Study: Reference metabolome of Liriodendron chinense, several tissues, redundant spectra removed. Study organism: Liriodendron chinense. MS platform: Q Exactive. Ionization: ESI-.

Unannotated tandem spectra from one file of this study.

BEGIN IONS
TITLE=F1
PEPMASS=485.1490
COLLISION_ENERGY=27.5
56.9792 2
57.0332 71
59.0125 15
71.0126 2
73.0104 7
74.9897 27
89.0054 15
90.9847 2
98.9899 6
101.0234 3
117.0005 14
118.9798 21
135.0112 3
142.9798 20
160.9906 12
179.0012 100
180.0045 3
191.0558 2
425.1274 4
447.2247 2
485.1486 88
END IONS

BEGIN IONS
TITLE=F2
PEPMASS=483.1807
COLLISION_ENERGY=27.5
58.0285 10
59.0125 9
61.9869 3
74.0234 20
99.0552 15
131.0451 4
143.0452 52
177.0331 100
178.0371 4
191.0554 3
END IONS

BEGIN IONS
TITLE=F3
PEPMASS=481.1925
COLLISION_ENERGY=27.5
57.0333 4
59.0124 10
71.0125 11
73.0282 6
85.0282 11
89.0232 4
93.0334 7
97.0647 10
101.0233 9
111.0441 5
113.0235 7
123.0804 4
125.0596 5
125.0961 100
135.0440 4
159.0442 8
161.0235 5
173.0446 13
173.0601 5
187.0761 35
187.0969 92
188.1003 4
191.0554 63
202.0631 11
203.1078 4
213.0916 4
223.0968 10
231.1022 20
259.1184 7
275.0925 54
276.0961 5
307.1183 7
319.1388 11
391.1608 10
449.1454 10
481.1915 34
END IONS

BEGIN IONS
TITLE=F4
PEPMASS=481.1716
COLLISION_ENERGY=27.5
57.0331 2
59.0125 9
60.9917 3
61.9870 8
67.0176 12
69.0333 3
71.0126 7
81.0333 2
83.0490 2
87.0076 10
93.0334 73
111.0440 10
133.0287 4
134.0364 9
135.0441 2
137.0237 6
155.0341 5
173.0448 100
174.0477 4
177.0185 3
178.0267 10
179.0334 3
191.0553 4
275.0918 4
449.1451 21
450.1499 3
451.1517 2
481.1673 14
END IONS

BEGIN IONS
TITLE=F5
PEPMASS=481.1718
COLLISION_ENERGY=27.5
57.0332 2
59.0125 7
60.9918 5
61.9870 7
67.0176 16
69.0333 4
71.0126 7
81.0333 3
87.0075 21
93.0333 100
94.0366 3
99.0076 2
111.0440 15
129.0183 2
133.0287 3
134.0363 9
135.0444 3
137.0234 4
154.9976 2
155.0340 5
173.0447 74
174.0480 3
177.0182 2
178.0262 11
191.0551 4
449.1450 44
450.1481 6
451.1512 2
481.1686 27
END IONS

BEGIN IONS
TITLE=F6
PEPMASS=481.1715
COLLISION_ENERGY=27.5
59.0124 3
60.9917 3
67.0176 11
69.0332 3
71.0125 5
81.0333 3
83.0491 2
87.0075 10
93.0333 72
94.0367 3
97.0648 2
111.0439 12
129.0181 2
133.0286 12
134.0364 49
135.0446 7
137.0235 12
139.0393 2
152.9951 3
155.0339 8
173.0447 100
174.0479 4
177.0186 19
178.0263 58
179.0332 7
191.0551 2
231.1019 5
275.0927 21
276.0952 2
307.1185 27
308.1223 3
449.1439 7
481.1714 27
END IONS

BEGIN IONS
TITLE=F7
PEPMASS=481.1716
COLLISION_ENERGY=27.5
57.0333 2
59.0125 5
60.9917 6
67.0176 16
69.0334 5
71.0125 5
81.0335 3
83.0491 2
87.0075 19
93.0334 100
94.0367 4
99.0077 3
111.0441 14
129.0181 3
133.0285 3
134.0365 10
135.0442 6
137.0231 4
155.0342 4
173.0448 85
174.0483 4
177.0182 2
178.0264 11
179.0342 3
191.0556 4
449.1450 33
450.1470 5
481.1707 24
END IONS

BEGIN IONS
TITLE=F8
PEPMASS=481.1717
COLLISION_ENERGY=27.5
93.0334 4
97.0647 5
111.0439 4
133.0285 4
134.0363 100
135.0451 8
155.0341 4
173.0448 8
177.0185 6
178.0263 18
191.0556 4
231.1027 3
275.0928 4
307.1187 97
308.1224 8
481.1714 4
END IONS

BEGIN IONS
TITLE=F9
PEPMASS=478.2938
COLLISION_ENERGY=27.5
78.9577 100
96.9684 9
152.9948 17
171.0055 19
478.2938 60
END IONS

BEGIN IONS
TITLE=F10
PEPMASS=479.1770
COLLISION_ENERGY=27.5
59.0124 5
71.0125 2
89.0232 3
97.0646 4
99.0076 30
117.0699 2
123.0443 2
127.1118 2
135.0804 5
141.0912 5
149.0445 3
153.0912 25
171.1018 5
179.0707 4
185.0813 6
191.0555 4
197.0813 27
215.0919 100
216.0954 5
317.1233 3
347.1345 40
348.1384 3
479.1762 24
END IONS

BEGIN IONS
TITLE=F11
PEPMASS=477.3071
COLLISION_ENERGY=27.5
59.0125 100
61.9870 7
71.0126 5
78.9577 3
89.0231 5
91.0387 4
101.0232 4
111.0808 2
133.0285 6
135.0440 5
161.0235 16
171.1016 3
191.0550 3
197.1177 9
200.0835 4
225.1502 2
271.0249 5
299.0198 5
309.2070 7
314.0431 5
315.0507 3
343.2488 21
344.2518 3
END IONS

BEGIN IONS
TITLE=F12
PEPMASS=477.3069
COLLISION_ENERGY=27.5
59.0125 100
61.9870 2
71.0126 4
78.9579 2
89.0232 2
91.0387 4
161.0236 5
193.1232 2
197.1174 5
225.1485 3
309.2075 5
343.2489 30
344.2522 4
END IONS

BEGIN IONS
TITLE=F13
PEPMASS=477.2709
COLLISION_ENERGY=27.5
59.0126 100
END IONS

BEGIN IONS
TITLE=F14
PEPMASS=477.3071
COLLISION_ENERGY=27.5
59.0125 100
61.9871 2
71.0126 5
73.0282 2
78.9578 2
89.0232 3
91.0387 4
101.0232 3
133.0282 4
135.0439 2
161.0236 8
171.1020 2
197.1172 4
200.0842 2
225.1491 4
309.2076 3
343.2487 29
344.2513 3
END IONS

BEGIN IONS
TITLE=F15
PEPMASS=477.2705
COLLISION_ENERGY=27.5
59.0125 100
END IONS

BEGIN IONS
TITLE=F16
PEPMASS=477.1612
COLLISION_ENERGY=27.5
59.0125 38
71.0124 17
89.0231 21
101.0232 24
113.0228 4
119.0337 20
135.0441 64
315.1083 100
316.1121 8
477.1608 2
END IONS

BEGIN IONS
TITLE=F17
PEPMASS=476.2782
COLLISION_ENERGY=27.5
78.9577 100
96.9684 8
152.9949 19
171.0056 19
476.2781 69
END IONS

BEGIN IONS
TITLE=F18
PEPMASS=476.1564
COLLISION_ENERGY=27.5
59.0125 38
67.0175 2
71.0125 4
85.0282 7
87.0075 5
93.0334 19
101.0230 3
111.0441 4
132.0206 3
133.0285 11
134.0363 7
135.0442 7
137.0234 4
160.0157 12
161.0236 7
162.0310 2
173.0446 9
177.0183 9
178.0264 5
179.0338 3
191.0554 100
192.0588 3
231.1021 2
257.0816 6
275.0923 12
344.2454 2
351.0724 4
449.1450 43
450.1492 6
476.1577 6
END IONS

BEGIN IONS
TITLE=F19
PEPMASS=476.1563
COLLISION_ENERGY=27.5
59.0125 100
60.0159 7
61.9871 2
71.0125 4
73.0282 2
89.0232 2
93.0333 5
97.0647 2
101.0232 2
105.0333 6
111.0440 4
121.0284 2
123.0441 2
133.0285 29
134.0364 26
135.0443 10
137.0234 9
139.0393 3
155.0341 4
173.0449 10
177.0185 26
178.0263 27
187.0764 2
191.0554 5
231.1022 32
232.1052 3
275.0925 67
276.0960 5
314.0425 2
315.0501 2
345.2277 4
449.1452 26
450.1490 3
476.1564 4
END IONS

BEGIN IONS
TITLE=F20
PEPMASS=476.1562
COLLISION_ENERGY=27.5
59.0125 100
60.0159 7
71.0126 4
73.0282 2
89.0232 2
93.0333 3
101.0232 4
107.0124 2
111.0440 2
119.0491 5
120.0526 2
133.0284 4
134.0364 7
135.0443 3
151.0028 7
152.0060 3
155.0342 3
173.0446 6
178.0253 2
181.1228 3
182.1258 2
191.0550 3
231.1022 13
271.0611 8
272.0647 15
275.0925 44
276.0962 4
302.1035 29
303.1069 2
343.2122 5
344.2158 5
416.2372 3
END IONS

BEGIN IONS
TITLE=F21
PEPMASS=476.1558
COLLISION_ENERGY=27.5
59.0125 100
60.0159 4
60.9918 3
67.0176 8
69.0332 2
71.0125 5
87.0075 8
93.0333 49
101.0232 2
111.0441 7
155.0342 3
161.0237 3
173.0447 52
174.0481 2
191.0556 2
231.1028 2
275.0928 4
449.1454 16
450.1473 2
476.1559 11
END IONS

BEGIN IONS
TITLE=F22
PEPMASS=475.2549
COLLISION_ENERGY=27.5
59.0125 100
71.0125 42
73.0282 65
83.0126 17
85.0283 5
89.0232 12
101.0232 57
113.0233 18
119.0340 7
125.0234 2
131.0339 5
133.0286 3
134.0365 3
143.0340 5
149.0446 10
155.0339 2
161.0447 19
162.0312 3
177.0186 2
191.0552 2
203.0555 2
221.0662 6
235.1699 2
271.1913 16
275.0925 10
415.2339 8
433.2443 9
449.1446 3
475.2545 48
END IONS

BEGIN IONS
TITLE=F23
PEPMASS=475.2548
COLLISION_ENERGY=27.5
59.0125 100
67.0175 2
93.0333 11
111.0440 2
173.0446 11
449.1444 4
END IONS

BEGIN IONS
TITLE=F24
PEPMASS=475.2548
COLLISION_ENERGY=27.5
59.0125 100
71.0124 2
373.2238 3
415.2343 2
END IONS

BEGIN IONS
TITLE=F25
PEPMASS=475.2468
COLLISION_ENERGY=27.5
59.0125 51
61.9869 7
62.9809 7
71.0125 20
78.9578 13
89.0229 11
99.9962 7
277.2178 100
278.2184 12
279.2335 42
319.2273 13
END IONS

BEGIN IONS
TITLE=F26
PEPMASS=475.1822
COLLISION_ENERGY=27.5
59.0125 82
71.0126 48
72.9918 28
73.0282 6
75.0075 21
83.0488 11
85.0282 17
87.0076 6
89.0233 44
97.0284 7
99.0076 6
99.0440 9
101.0232 25
109.0284 12
111.0441 20
113.0234 21
119.0343 18
121.0285 7
121.0650 8
125.0234 7
135.0441 11
137.0599 37
143.0341 14
161.0448 5
167.0342 6
173.0965 18
179.0551 11
181.0500 100
182.0532 9
281.1396 5
297.1354 7
315.1447 7
343.1026 25
431.1919 8
457.1703 8
475.1879 74
END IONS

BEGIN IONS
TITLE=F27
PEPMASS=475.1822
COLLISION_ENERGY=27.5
59.0125 37
71.0125 3
89.0234 2
113.0233 3
146.0364 27
161.0598 11
164.0471 21
179.0706 100
180.0741 6
END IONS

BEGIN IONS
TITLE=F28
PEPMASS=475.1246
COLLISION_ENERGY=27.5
59.0125 27
63.0225 2
65.0020 7
71.0125 3
73.0281 4
83.0126 4
93.0333 9
107.0127 12
119.0492 34
135.0287 3
151.0027 37
165.0186 2
171.1020 2
177.0186 6
181.1226 20
209.1177 2
225.1127 7
271.0611 100
272.0645 8
313.0712 2
343.1422 6
343.2119 20
415.2336 2
END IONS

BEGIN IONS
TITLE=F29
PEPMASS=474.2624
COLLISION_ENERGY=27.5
78.9578 100
96.9684 8
152.9949 16
171.0056 18
277.2171 8
474.2624 56
END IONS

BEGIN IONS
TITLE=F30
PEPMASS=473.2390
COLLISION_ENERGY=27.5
59.0125 100
71.0125 38
73.0282 56
83.0126 15
85.0282 5
89.0231 10
101.0232 48
113.0233 15
119.0339 6
125.0235 2
131.0337 4
143.0341 4
149.0447 7
161.0447 14
195.1384 2
221.0662 4
269.1760 5
413.2171 5
431.2278 6
473.2382 15
END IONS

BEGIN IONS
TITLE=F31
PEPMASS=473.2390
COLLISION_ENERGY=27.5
59.0125 100
71.0125 8
73.0282 12
83.0125 3
89.0233 2
101.0232 10
113.0233 3
161.0446 4
473.2378 2
END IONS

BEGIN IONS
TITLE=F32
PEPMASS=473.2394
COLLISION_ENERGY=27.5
59.0125 100
71.0126 9
73.0282 15
83.0126 4
101.0233 13
113.0233 4
161.0448 4
473.2391 3
END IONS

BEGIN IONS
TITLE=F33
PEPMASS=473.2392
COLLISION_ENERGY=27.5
59.0125 100
END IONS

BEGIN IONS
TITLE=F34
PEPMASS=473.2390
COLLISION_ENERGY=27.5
59.0125 100
71.0126 8
73.0282 10
83.0125 3
85.0284 2
89.0233 4
101.0232 8
113.0235 3
135.1175 2
149.0447 5
161.0450 3
179.1071 14
223.0971 4
341.1249 4
473.2425 2
END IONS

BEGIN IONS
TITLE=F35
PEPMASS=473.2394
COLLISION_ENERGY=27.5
59.0126 100
71.0126 21
73.0282 9
83.0125 3
83.0490 2
85.0282 8
89.0232 9
95.0128 2
101.0233 15
113.0233 15
119.0341 4
161.0444 6
191.0560 3
209.0604 8
251.1660 2
341.2173 4
413.2177 9
431.2273 8
END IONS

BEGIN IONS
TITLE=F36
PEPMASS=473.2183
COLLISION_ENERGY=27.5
59.0125 100
END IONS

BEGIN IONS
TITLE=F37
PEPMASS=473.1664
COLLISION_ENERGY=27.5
59.0125 64
71.0125 15
73.0282 5
85.0282 7
89.0231 11
101.0232 9
113.0233 6
117.0335 3
119.0341 4
132.0207 18
133.0293 2
134.0363 35
135.0655 4
149.0598 4
160.0157 89
161.0194 5
161.0446 3
175.0392 100
176.0434 6
179.0341 5
191.0706 4
193.0499 47
194.0536 3
235.0608 9
295.0813 2
337.0917 2
413.2194 2
473.1663 85
END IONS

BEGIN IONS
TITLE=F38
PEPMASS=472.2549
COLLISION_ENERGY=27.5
59.0125 30
61.9870 3
71.0125 3
71.0488 3
73.0281 4
81.0333 7
83.0489 49
89.0232 2
101.0231 2
113.0959 4
114.0913 2
115.0753 15
127.0391 6
137.0962 2
139.0755 47
140.0789 2
149.0449 3
156.1021 18
157.0861 55
158.1177 17
180.1384 2
181.1226 10
183.1019 2
199.0968 29
224.1288 11
242.1391 10
340.2126 100
341.2160 9
472.2563 8
END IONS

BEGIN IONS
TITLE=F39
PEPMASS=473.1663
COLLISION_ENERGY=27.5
59.0125 7
71.0125 5
89.0232 8
101.0232 2
125.0234 4
163.0394 2
164.0470 100
165.0505 4
179.0705 60
180.0739 3
233.0663 4
293.0879 4
473.1672 2
END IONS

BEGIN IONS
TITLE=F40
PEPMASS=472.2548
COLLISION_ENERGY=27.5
59.0125 48
71.0124 5
71.0489 3
73.0283 4
81.0332 10
83.0489 66
89.0231 3
101.0231 4
104.9804 4
113.0963 5
115.0753 15
127.0390 6
137.0961 3
139.0755 39
145.0499 4
149.0446 3
156.1020 9
157.0861 55
158.0896 2
158.1177 11
180.1386 2
181.0862 2
181.1227 23
186.1127 3
191.0550 2
199.0968 28
199.1332 5
224.1286 14
237.1499 4
242.1394 13
322.2012 2
340.2126 100
341.2161 11
472.2566 10
END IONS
